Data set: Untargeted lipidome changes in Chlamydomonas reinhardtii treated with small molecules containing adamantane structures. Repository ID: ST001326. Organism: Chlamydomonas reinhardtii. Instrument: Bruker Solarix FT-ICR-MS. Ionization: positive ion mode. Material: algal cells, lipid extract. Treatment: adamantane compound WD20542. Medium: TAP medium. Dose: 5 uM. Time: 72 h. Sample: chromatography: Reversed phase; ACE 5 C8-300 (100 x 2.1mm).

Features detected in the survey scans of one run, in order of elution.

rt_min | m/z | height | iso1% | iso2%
25.02 | 748.528 | 2.3e6 | 51 | -
25.02 | 664.442 | 2.0e6 | - | -
25.02 | 764.599 | 1.9e6 | - | -
25.02 | 880.681 | 1.9e6 | - | -
25.02 | 366.312 | 1.8e6 | 50 | -
25.03 | 290.521 | 7.8e6 | - | -
25.03 | 790.613 | 6.3e6 | 51 | -
25.03 | 577.486 | 5.5e6 | 49 | -
25.03 | 893.516 | 2.8e6 | 67 | 45
25.03 | 648.448 | 2.3e6 | - | -
25.06 | 366.279 | 6.8e6 | 44 | -
25.06 | 647.444 | 4.9e6 | - | -
25.06 | 707.453 | 4.3e6 | 26 | -
25.06 | 756.538 | 3.9e6 | - | -
25.06 | 1274.953 | 3.2e6 | 87 | -
25.06 | 1310.993 | 2.8e6 | 78 | -
25.06 | 732.373 | 2.3e6 | 48 | -
25.06 | 603.511 | 2.2e6 | - | -
25.07 | 1094.715 | 8.2e6 | 67 | 30
25.07 | 1181.021 | 7.4e6 | 75 | 36
25.07 | 1211.986 | 7.1e6 | - | -
25.07 | 577.444 | 3.6e6 | 41 | -
25.07 | 1180.926 | 2.9e6 | 82 | 57
25.07 | 1094.483 | 2.6e6 | 64 | -
25.07 | 1185.972 | 1.8e6 | - | -
25.09 | 908.620 | 2.7e6 | - | -
25.09 | 1180.748 | 1.9e6 | 82 | -
25.10 | 612.472 | 5.3e6 | 40 | -
25.10 | 647.402 | 1.8e6 | 53 | -
25.11 | 612.504 | 6.4e6 | 40 | -
25.11 | 353.254 | 5.0e6 | 47 | -
25.11 | 565.557 | 4.1e6 | - | -
25.11 | 882.691 | 3.3e6 | 57 | -
25.11 | 603.461 | 3.1e6 | 80 | -
25.11 | 306.258 | 2.3e6 | 38 | -
25.11 | 1211.704 | 1.8e6 | 72 | -
25.12 | 798.601 | 5.6e6 | 54 | 18
25.12 | 379.310 | 3.9e6 | - | -
25.12 | 908.708 | 3.0e6 | - | -
25.12 | 366.286 | 2.7e6 | - | -
25.12 | 764.575 | 2.1e6 | 50 | -
25.12 | 353.271 | 2.1e6 | - | -
25.13 | 1936.504 | 5.5e6 | - | -
25.13 | 1212.985 | 5.3e6 | - | -
25.13 | 1932.332 | 5.1e6 | - | -
25.13 | 952.593 | 4.8e6 | 54 | -
25.13 | 577.472 | 2.5e6 | - | -
25.13 | 843.653 | 2.3e6 | - | -
25.13 | 758.182 | 2.0e6 | - | -
25.14 | 577.484 | 3.1e6 | - | -
25.14 | 603.525 | 2.6e6 | 72 | -
25.14 | 353.265 | 2.0e6 | 46 | -
25.15 | 1160.047 | 5.7e6 | 78 | -
25.15 | 612.522 | 4.9e6 | 49 | -
25.16 | 1336.658 | 6.8e6 | 86 | 39
25.16 | 1336.861 | 6.8e6 | 90 | 45
25.16 | 798.552 | 3.6e6 | 63 | -
25.16 | 1213.976 | 2.5e6 | - | -
25.16 | 909.710 | 2.0e6 | - | -
25.17 | 1932.351 | 5.3e6 | - | -
25.17 | 189.642 | 3.8e6 | - | -
25.17 | 253.197 | 2.7e6 | - | -
25.17 | 858.635 | 2.0e6 | 71 | -
25.19 | 744.507 | 4.7e6 | - | -
25.19 | 379.812 | 2.8e6 | - | -
25.19 | 1227.964 | 1.8e6 | - | -
25.20 | 1162.054 | 1.8e6 | - | -
25.21 | 252.869 | 7.3e6 | - | -
25.21 | 909.686 | 2.0e6 | - | -
25.22 | 247.500 | 3.2e6 | 45 | -
25.22 | 856.656 | 1.9e6 | - | -
25.22 | 151.719 | 1.9e6 | - | -
25.22 | 708.500 | 1.9e6 | - | -
25.22 | 601.438 | 1.8e6 | - | -
25.23 | 741.918 | 4.6e6 | 41 | -
25.23 | 601.471 | 3.4e6 | 48 | -
25.23 | 745.474 | 2.2e6 | - | -
25.23 | 741.967 | 1.8e6 | 54 | -
25.23 | 1323.097 | 1.8e6 | 97 | -
25.24 | 2226.378 | 6.9e6 | 71 | -
25.24 | 1485.781 | 6.1e6 | 37 | -
25.24 | 706.406 | 3.0e6 | 48 | -
25.25 | 2225.417 | 4.9e6 | - | -
25.25 | 247.506 | 4.1e6 | - | -
25.25 | 371.266 | 3.7e6 | - | -
25.25 | 1483.375 | 3.0e6 | - | -
25.25 | 247.512 | 2.9e6 | 35 | -
25.25 | 1511.023 | 1.9e6 | - | -
25.26 | 371.227 | 3.3e6 | 42 | -
25.26 | 253.206 | 2.7e6 | - | -
25.26 | 247.518 | 2.3e6 | - | -
25.26 | 185.628 | 2.2e6 | - | -
25.26 | 742.090 | 1.9e6 | - | -
25.26 | 185.631 | 1.8e6 | - | -
25.27 | 1500.059 | 5.3e6 | 93 | 51
25.27 | 189.642 | 5.3e6 | - | -
25.27 | 873.529 | 4.6e6 | - | -
25.27 | 742.004 | 4.4e6 | 46 | -
25.27 | 645.685 | 2.5e6 | - | -
25.27 | 743.595 | 2.3e6 | - | -
